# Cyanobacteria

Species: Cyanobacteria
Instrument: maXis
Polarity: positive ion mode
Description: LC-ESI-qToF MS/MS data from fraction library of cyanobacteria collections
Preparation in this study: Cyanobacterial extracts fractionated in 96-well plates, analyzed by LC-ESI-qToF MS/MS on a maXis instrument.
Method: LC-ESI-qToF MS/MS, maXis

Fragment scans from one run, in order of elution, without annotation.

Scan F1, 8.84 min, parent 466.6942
Strong (over 15%): 160.991, 194.930, 204.952, 207.060, 233.830, 242.288, 250.931, 269.801, 294.168, 331.153, 426.128, 432.265, 434.222, 447.318, 449.201, 449.674, 450.206, 450.235, 460.172, 464.238, 464.300, 464.787.

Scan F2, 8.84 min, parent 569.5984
Strong (over 15%): 174.023, 187.115, 204.113, 215.768, 221.130, 226.949, 243.184, 255.287, 287.150, 291.138, 327.196, 362.927, 367.041, 430.912, 455.728, 498.904, 499.197, 525.085, 545.418, 554.330, 556.915, 565.390.

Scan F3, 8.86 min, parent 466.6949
Strong (over 15%): 115.113, 150.069, 209.982, 226.950, 260.149, 285.211, 341.264, 357.852, 391.330, 398.913, 404.248, 425.320, 434.707, 436.266, 437.184, 437.825, 442.195, 448.692, 449.239, 461.755, 464.242, 464.530.

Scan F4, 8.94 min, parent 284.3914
Strong (over 15%): 83.967, 95.087, 100.071, 100.131, 102.086, 147.040, 149.132, 165.028, 205.095, 206.062, 220.211, 226.216, 227.058, 228.238, 240.220, 247.091, 247.249, 250.163, 265.167, 265.247, 268.225, 282.268.

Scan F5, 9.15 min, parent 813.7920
Strong (over 15%): 158.973, 173.061, 216.936, 226.952, 227.088, 277.192, 278.210, 382.309, 383.279, 431.312, 520.331, 535.321, 540.879, 616.302, 671.772, 674.162, 681.150, 682.428, 757.341, 776.523, 811.569, 811.648.

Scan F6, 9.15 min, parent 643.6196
Strong (over 15%): 124.106, 147.119, 172.122, 179.017, 209.153, 226.948, 239.194, 283.258, 304.903, 313.309, 324.861, 400.197, 428.128, 520.268, 581.353, 586.276, 618.358, 640.444, 641.350, 641.390, 641.451, 641.960.

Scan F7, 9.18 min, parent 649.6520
Strong (over 15%): 155.137, 158.959, 184.895, 243.143, 261.126, 271.720, 295.169, 302.967, 306.186, 307.137, 373.963, 380.840, 438.220, 483.260, 599.366, 618.883, 621.311, 621.757, 630.815, 631.405, 644.472, 647.439.

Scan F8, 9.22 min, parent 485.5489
Strong (over 15%): 134.019, 159.085, 195.053, 226.949, 270.236, 308.188, 356.911, 359.245, 411.352, 442.180, 465.744, 468.126, 474.875, 482.341, 482.509, 483.338.

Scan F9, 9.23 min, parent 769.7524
Strong (over 15%): 158.962, 226.953, 255.207, 269.115, 357.900, 387.239, 408.347, 415.179, 417.265, 424.261, 430.908, 455.240, 492.846, 498.902, 522.589, 566.886, 692.884, 702.044, 761.958, 765.527, 766.476, 766.532.

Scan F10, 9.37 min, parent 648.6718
Strong (over 15%): 165.122, 166.085, 199.097, 206.193, 207.120, 224.128, 226.948, 238.907, 272.146, 283.991, 330.266, 366.111, 369.267, 444.397, 447.271, 447.347, 464.773, 507.375, 528.317, 643.107, 646.426, 646.464.

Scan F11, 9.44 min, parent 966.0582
Strong (over 15%): 167.069, 207.183, 226.946, 234.999, 242.938, 294.940, 491.213, 498.899, 513.404, 528.171, 603.386, 617.709, 633.276, 643.411, 675.210, 786.283, 889.410, 900.984, 908.520, 929.518, 947.422, 963.450.

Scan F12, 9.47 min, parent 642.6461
Strong (over 15%): 144.077, 158.965, 226.946, 288.925, 289.175, 289.934, 315.192, 444.259, 454.174, 466.534, 515.913, 584.406, 614.222, 614.893, 624.751, 631.814, 639.319, 639.397, 639.937, 640.396, 640.453, 640.942.

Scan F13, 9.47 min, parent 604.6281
Strong (over 15%): 150.093, 158.962, 166.062, 191.140, 199.145, 200.951, 226.948, 233.048, 244.183, 262.103, 302.177, 330.190, 353.303, 503.889, 519.272, 520.579, 530.547, 584.801, 592.831, 594.678, 602.340, 602.465.

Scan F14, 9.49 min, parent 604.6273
Strong (over 15%): 108.078, 109.067, 158.960, 190.126, 200.946, 259.167, 285.166, 288.926, 336.932, 400.806, 400.900, 400.941, 408.350, 431.137, 461.827, 512.845, 563.395, 569.357, 575.445, 583.839, 602.373, 602.426.

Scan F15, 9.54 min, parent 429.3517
Strong (over 15%): 218.101, 226.951, 369.353, 427.302. Weak (up to 15%): 116.055, 158.963, 172.112, 211.065, 212.203, 220.092, 220.216, 233.152, 257.083, 287.224, 299.272, 330.824, 357.705, 362.930, 370.349, 392.382, 394.349, 405.237.

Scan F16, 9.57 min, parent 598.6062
Strong (over 15%): 174.952, 229.169, 244.155, 273.249, 294.939, 310.149, 312.315, 313.163, 339.192, 347.210, 380.271, 430.919, 489.300, 540.446, 558.986, 578.039, 595.402, 595.463, 595.919, 596.294, 596.401, 596.934.

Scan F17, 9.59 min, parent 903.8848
Strong (over 15%): 226.948, 460.227, 461.215, 492.250, 505.217, 505.271, 519.242, 520.246, 521.249, 522.246, 546.258, 566.897, 575.273, 578.297, 593.275, 606.281, 607.281, 614.794, 627.271, 635.284, 702.866, 886.558.

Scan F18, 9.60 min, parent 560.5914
Strong (over 15%): 97.087, 129.081, 149.099, 150.122, 158.961, 161.131, 165.088, 220.926, 222.153, 230.943, 288.921, 341.128, 356.902, 448.267, 449.262, 463.312, 488.171, 489.236, 496.312, 504.256, 530.836, 558.495.

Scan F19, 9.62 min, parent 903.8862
Strong (over 15%): 226.948, 460.228, 461.230, 487.236, 492.247, 493.254, 505.221, 519.240, 520.245, 521.252, 522.254, 533.276, 548.270, 575.271, 594.285, 606.286, 607.285, 634.874, 635.296, 770.853, 885.560, 887.559.

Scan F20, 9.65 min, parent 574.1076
Strong (over 15%): 105.080, 173.055, 188.109, 226.950, 242.919, 243.938, 265.182, 281.114, 306.902, 313.283, 371.161, 402.339, 414.018, 417.231, 427.244, 530.769, 541.398, 548.789, 559.436, 567.015, 572.315, 572.497.

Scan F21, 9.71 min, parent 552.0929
Strong (over 15%): 121.101, 198.082, 204.960, 220.928, 262.248, 267.094, 270.317, 272.194, 297.157, 337.102, 389.177, 416.870, 469.014, 482.311, 487.302, 503.252, 518.316, 534.511, 537.270, 543.399, 543.886, 549.851.

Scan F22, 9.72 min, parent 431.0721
Strong (over 15%): 226.950. Weak (up to 15%): 123.117, 131.069, 131.087, 133.085, 158.961, 188.147, 218.091, 223.115, 227.954, 311.306, 314.851, 319.252, 320.861, 362.930, 369.371, 391.314, 395.080, 411.207, 415.289, 427.349, 428.232.

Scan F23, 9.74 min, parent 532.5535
Strong (over 15%): 70.929, 184.885, 200.861, 225.215, 226.947, 233.156, 242.921, 247.173, 260.134, 262.924, 430.902, 482.253, 487.812, 488.812, 496.320, 503.210, 509.726, 521.373, 529.433, 529.877, 530.383, 530.520.

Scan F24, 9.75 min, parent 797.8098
Strong (over 15%): 128.060, 129.991, 158.962, 178.789, 192.161, 253.872, 288.933, 290.206, 320.864, 336.925, 362.966, 430.909, 434.167, 498.896, 499.241, 517.215, 518.329, 553.265, 603.423, 608.370, 639.769, 707.815.

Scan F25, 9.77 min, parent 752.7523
Strong (over 15%): 216.138, 537.336, 538.345, 563.354, 564.358, 749.479. Weak (up to 15%): 218.131, 226.950, 494.569, 565.355, 579.340, 623.366, 681.783, 703.434, 709.371, 710.389, 711.386, 749.338, 749.403, 750.489, 751.044, 752.756.

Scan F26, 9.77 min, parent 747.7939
Strong (over 15%): 216.141, 537.336, 563.355. Weak (up to 15%): 160.082, 185.140, 217.141, 218.133, 228.954, 284.925, 339.182, 343.092, 531.375, 538.337, 572.383, 623.366, 682.422, 692.474, 700.411, 703.438, 709.378, 711.376, 745.512.

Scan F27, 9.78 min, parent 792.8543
Strong (over 15%): 124.128, 193.091, 200.948, 219.175, 226.949, 241.147, 252.880, 325.158, 361.670, 388.845, 404.907, 410.306, 456.832, 592.807, 598.276, 599.928, 605.289, 659.507, 660.478, 727.955, 790.483, 790.630.

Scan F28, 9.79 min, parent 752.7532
Strong (over 15%): 217.144, 537.338, 538.350, 563.355, 564.362, 565.353, 749.486. Weak (up to 15%): 158.964, 216.144, 242.923, 243.038, 400.856, 478.748, 494.568, 512.315, 513.312, 541.217, 623.372, 662.263, 709.376, 710.383, 711.378.

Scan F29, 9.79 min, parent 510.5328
Strong (over 15%): 507.812, 508.578. Weak (up to 15%): 133.105, 158.961, 188.102, 261.167, 294.933, 306.889, 329.247, 371.806, 375.892, 378.829, 392.952, 441.272, 441.356, 445.147, 455.322, 486.947, 495.680, 507.857, 508.373, 508.441.

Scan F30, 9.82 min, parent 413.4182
Strong (over 15%): 302.137, 326.181, 371.159, 389.168, 410.471, 411.312, 411.475. Weak (up to 15%): 179.140, 191.146, 209.052, 263.129, 289.274, 301.144, 322.690, 324.224, 333.677, 343.139, 390.171, 393.251, 393.389, 399.304, 411.242.

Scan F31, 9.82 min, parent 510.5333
Strong (over 15%): 508.578. Weak (up to 15%): 106.953, 158.958, 163.061, 252.876, 271.277, 305.169, 362.931, 369.163, 373.161, 375.209, 394.100, 397.234, 413.261, 414.267, 441.761, 465.518, 487.232, 493.255, 499.359, 507.429, 507.529.

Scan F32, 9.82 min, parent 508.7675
Strong (over 15%): 144.073, 154.087, 164.069, 226.953, 242.279, 281.068, 306.891, 313.055, 313.252, 346.091, 364.293, 374.223, 377.254, 413.267, 414.281, 415.773, 417.162, 439.144, 441.188, 465.230, 492.543, 499.359.

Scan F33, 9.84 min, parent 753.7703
Strong (over 15%): 131.068, 216.140, 219.173, 226.951, 292.954, 340.146, 355.171, 394.148, 415.270, 492.668, 537.341, 563.357, 618.858, 657.857, 709.375, 711.385, 712.383, 713.377, 750.394, 750.487, 751.512, 752.223.

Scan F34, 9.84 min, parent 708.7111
Strong (over 15%): 216.138, 493.313, 494.308, 519.328, 520.338, 706.501. Weak (up to 15%): 117.066, 121.061, 197.079, 242.924, 254.893, 257.256, 301.173, 320.076, 381.219, 402.899, 445.693, 468.542, 491.930, 648.449, 662.837, 673.479.

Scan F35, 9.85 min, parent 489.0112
Strong (over 15%): 111.079, 147.993, 220.925, 313.281, 329.236, 350.172, 351.207, 362.230, 373.823, 375.846, 413.265, 414.280, 414.439, 425.117, 433.329, 434.751, 450.347, 472.417, 479.027, 481.254, 486.284, 487.360.

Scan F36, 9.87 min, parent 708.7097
Strong (over 15%): 493.313, 494.311, 519.328, 520.329, 521.330, 678.461. Weak (up to 15%): 95.019, 129.053, 158.964, 211.103, 213.167, 218.131, 251.136, 252.878, 271.002, 301.137, 323.119, 414.273, 439.209, 462.291, 493.401, 705.923.

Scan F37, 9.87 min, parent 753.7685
Strong (over 15%): 137.058, 255.201, 343.213, 344.099, 361.197, 413.264, 498.892, 500.396, 535.216, 537.333, 538.331, 563.357, 564.348, 581.312, 693.475, 709.373, 710.389, 711.384, 716.036, 750.526, 751.489, 751.545.

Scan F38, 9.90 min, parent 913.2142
Strong (over 15%): 522.596, 523.598, 524.603, 909.650, 910.651. Weak (up to 15%): 140.973, 158.971, 191.179, 226.944, 263.120, 272.974, 381.304, 430.871, 458.210, 494.223, 520.568, 537.284, 548.309, 591.244, 700.315, 813.945, 911.654.

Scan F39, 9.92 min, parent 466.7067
Strong (over 15%): 133.085, 184.890, 191.180, 221.145, 242.279, 243.936, 270.308, 298.271, 320.297, 343.258, 348.825, 364.768, 371.894, 389.166, 409.464, 419.449, 424.190, 446.984, 462.364, 463.276, 463.779, 464.215.

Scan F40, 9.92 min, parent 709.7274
Strong (over 15%): 200.949, 219.232, 224.132, 227.127, 272.124, 304.298, 362.923, 407.240, 413.265, 414.272, 442.875, 493.299, 493.315, 494.311, 507.318, 519.328, 519.497, 521.340, 552.328, 593.312, 667.142, 685.232.

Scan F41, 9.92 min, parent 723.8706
Strong (over 15%): 133.979, 219.058, 252.877, 322.144, 335.171, 339.185, 351.215, 413.270, 414.261, 467.530, 502.254, 524.042, 550.510, 634.253, 634.885, 666.269, 685.437, 686.440, 693.429, 720.496, 721.489, 722.350.

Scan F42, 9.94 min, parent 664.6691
Strong (over 15%): 449.286, 450.293, 475.301, 476.304. Weak (up to 15%): 158.966, 203.063, 211.099, 216.143, 217.142, 252.127, 277.140, 313.098, 357.207, 374.042, 396.668, 430.908, 464.214, 525.825, 604.405, 627.322, 661.506, 662.516.

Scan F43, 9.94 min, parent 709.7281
Strong (over 15%): 135.006, 139.106, 149.104, 158.963, 226.947, 280.905, 290.138, 310.866, 319.154, 330.154, 371.211, 392.191, 409.081, 413.268, 475.307, 493.309, 537.309, 595.369, 651.899, 657.342, 672.922, 708.030.

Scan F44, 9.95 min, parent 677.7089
Strong (over 15%): 101.069, 116.052, 225.170, 261.139, 265.128, 287.308, 304.225, 306.081, 320.870, 322.155, 388.845, 447.842, 467.530, 472.889, 509.271, 539.774, 563.911, 566.883, 569.382, 643.427, 674.395, 675.469.

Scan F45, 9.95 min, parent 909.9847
Strong (over 15%): 226.950, 522.594, 523.597. Weak (up to 15%): 158.959, 184.882, 294.933, 326.117, 430.909, 464.219, 498.895, 521.592, 540.685, 567.889, 571.117, 592.116, 629.287, 634.875, 697.874, 701.290, 905.560, 906.553, 906.610.

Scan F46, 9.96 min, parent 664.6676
Strong (over 15%): 226.950, 277.137, 277.178, 278.204, 306.886, 362.928, 363.174, 389.854, 449.286, 450.289, 475.302, 476.311, 661.468, 662.447, 662.510. Weak (up to 15%): 306.172, 364.863, 504.174, 524.826, 594.777, 600.722, 620.399.

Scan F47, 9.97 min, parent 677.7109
Strong (over 15%): 155.062, 226.952, 251.130, 256.252, 283.261, 287.072, 288.162, 290.138, 300.150, 306.911, 316.006, 365.209, 393.205, 401.941, 466.537, 527.780, 551.011, 568.296, 639.517, 643.432, 646.277, 675.469.

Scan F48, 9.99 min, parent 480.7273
Strong (over 15%): 413.265, 414.268, 478.500. Weak (up to 15%): 135.083, 164.108, 172.118, 210.173, 242.282, 243.287, 262.910, 290.304, 301.146, 311.304, 312.295, 333.209, 343.136, 381.347, 415.265, 444.290, 444.824, 449.321, 461.825.

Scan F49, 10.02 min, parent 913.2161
Strong (over 15%): 172.112, 487.122, 522.597, 523.601. Weak (up to 15%): 158.958, 211.111, 226.952, 227.957, 330.902, 372.177, 430.910, 441.131, 469.372, 488.128, 489.120, 494.558, 524.608, 557.243, 560.273, 779.510, 909.657, 910.674.

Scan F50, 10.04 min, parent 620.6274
Strong (over 15%): 405.260, 406.265, 431.276, 432.274. Weak (up to 15%): 184.074, 211.098, 216.141, 226.947, 228.150, 293.141, 294.133, 298.129, 342.889, 405.703, 406.311, 407.269, 413.289, 433.277, 587.429, 588.460, 616.621, 618.462.

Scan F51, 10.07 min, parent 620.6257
Strong (over 15%): 113.070, 146.119, 217.148, 218.143, 219.173, 233.104, 293.132, 312.299, 312.893, 399.316, 405.260, 406.264, 431.278, 475.311, 560.407, 566.883, 582.923, 586.348, 606.647, 618.430, 618.467, 618.630.

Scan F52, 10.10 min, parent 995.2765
Strong (over 15%): 522.597, 523.599. Weak (up to 15%): 158.956, 226.953, 288.921, 305.201, 316.880, 336.942, 413.274, 430.921, 456.833, 514.841, 520.604, 522.668, 524.599, 560.279, 610.437, 655.262, 660.232, 786.874, 787.846, 992.571.

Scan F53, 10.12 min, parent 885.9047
Strong (over 15%): 413.265, 494.563, 495.298, 495.566, 496.305, 496.572. Weak (up to 15%): 226.949, 301.151, 356.263, 362.918, 366.229, 410.491, 411.483, 451.375, 466.526, 496.406, 497.574, 498.903, 500.850, 513.336, 643.497, 754.843.

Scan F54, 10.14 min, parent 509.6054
Strong (over 15%): 109.098, 189.010, 231.083, 249.129, 256.293, 271.320, 282.281, 283.818, 301.143, 303.896, 307.905, 330.990, 362.924, 372.701, 413.259, 414.257, 446.274, 462.720, 464.524, 479.821, 499.876, 503.718.

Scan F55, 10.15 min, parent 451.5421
Strong (over 15%): 413.265, 414.264. Weak (up to 15%): 158.987, 301.144, 303.175, 338.340, 367.205, 385.165, 404.275, 418.253, 434.208, 449.189.

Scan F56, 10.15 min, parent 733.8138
Strong (over 15%): 144.820, 151.103, 158.963, 226.946, 249.173, 256.207, 294.944, 311.927, 315.108, 362.935, 393.290, 443.319, 457.913, 465.339, 467.380, 483.253, 487.730, 494.561, 524.635, 532.339, 533.326, 731.455.

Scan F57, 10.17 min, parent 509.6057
Strong (over 15%): 132.109, 173.078, 221.137, 226.947, 231.085, 235.877, 249.204, 256.309, 284.326, 306.896, 308.888, 308.943, 318.853, 413.268, 413.878, 426.822, 449.977, 492.545, 503.924, 506.321, 507.297, 507.585.

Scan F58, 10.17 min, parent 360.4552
Strong (over 15%): 90.976, 158.962, 159.964, 165.160, 181.087, 184.883, 226.949, 257.094, 312.387, 326.185, 343.878, 358.155.

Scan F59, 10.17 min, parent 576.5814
Strong (over 15%): 156.077, 216.147, 226.954, 227.950, 278.802, 337.161, 343.211, 361.238, 361.799, 362.247, 387.249, 388.248, 425.742, 467.385, 494.813, 509.416, 510.416, 522.173, 531.233, 568.235, 573.836, 574.410.

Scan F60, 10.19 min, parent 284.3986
Strong (over 15%): 136.105, 168.168, 176.139, 186.997, 214.218, 217.959, 243.135, 259.127, 265.946, 266.281, 268.302.

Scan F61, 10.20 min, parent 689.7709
Strong (over 15%): 135.002, 158.959, 184.880, 187.086, 210.174, 211.023, 215.066, 226.947, 275.192, 278.244, 284.818, 300.189, 394.106, 420.197, 430.909, 461.301, 486.777, 490.322, 494.588, 495.044, 648.431, 687.421.

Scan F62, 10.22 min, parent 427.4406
Strong (over 15%): 158.963, 226.950, 424.498, 425.293. Weak (up to 15%): 109.104, 158.075, 203.027, 254.075, 289.905, 291.907, 294.941, 313.141, 358.884, 359.219, 360.323, 362.201, 372.894, 382.818, 385.183, 387.172, 425.020, 425.486.

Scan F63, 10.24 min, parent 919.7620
Strong (over 15%): 195.054, 205.128, 226.950, 349.195, 388.842, 453.166, 485.247, 487.252, 491.138, 501.101, 503.251, 522.592, 522.979, 524.605, 531.257, 536.766, 591.258, 611.334, 624.284, 771.867, 793.498, 916.931.
